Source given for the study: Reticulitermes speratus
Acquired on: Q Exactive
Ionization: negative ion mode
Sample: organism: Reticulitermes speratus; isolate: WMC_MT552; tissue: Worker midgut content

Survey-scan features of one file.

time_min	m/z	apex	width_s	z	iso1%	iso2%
2.59	534.804	4.6e4	10	-	-	-
2.59	523.775	4.4e4	5	-	-	-
2.62	420.841	1.6e5	57	-	-	-
2.62	225.897	1.0e5	49	-	-	-
2.66	328.058	4.9e4	55	-	-	-
2.66	424.818	4.3e4	163	-	-	-
2.70	233.154	4.7e5	91	1	18	-
2.70	371.901	8.4e4	140	-	-	-
2.70	488.828	5.8e4	61	-	-	-
2.79	391.888	1.3e5	498	-	-	-
2.81	420.250	2.1e5	9	1	19	-
2.81	374.245	8.4e4	9	-	-	-
2.87	306.077	1.7e5	85	1	12	7
2.87	363.893	8.2e4	228	-	-	-
2.87	303.913	7.9e4	384	-	-	-
2.87	248.960	4.2e4	29	-	-	-
2.93	387.893	5.3e4	35	1	26	-
3.03	323.900	1.9e5	701	-	-	-
3.06	334.939	9.0e4	384	-	-	-
3.06	250.145	6.0e4	140	-	-	-
3.11	250.980	1.2e5	520	-	-	-
3.14	362.934	1.1e5	316	-	-	-
3.14	298.924	4.7e4	81	-	-	-
3.14	338.916	4.5e4	139	-	-	-
3.16	440.911	9.7e4	468	-	-	-
3.16	489.202	6.5e4	10	-	-	-
3.16	443.197	4.6e4	8	-	-	-
3.16	414.877	4.5e4	158	-	-	-
3.31	459.875	5.6e4	52	-	-	-
3.35	366.911	8.9e4	336	-	-	-
3.54	293.176	7.8e5	8	1	20	-
3.54	361.163	1.1e5	8	-	-	-
3.54	409.144	1.1e5	10	-	-	-
3.54	236.105	8.7e4	10	-	-	-
3.54	438.098	6.9e4	8	-	-	-
3.69	222.984	1.1e5	535	-	-	-
3.81	257.954	7.3e4	581	-	-	-
3.81	443.830	6.4e4	102	-	-	-
3.81	395.864	6.0e4	238	-	-	-
3.84	270.971	2.5e5	741	-	-	-
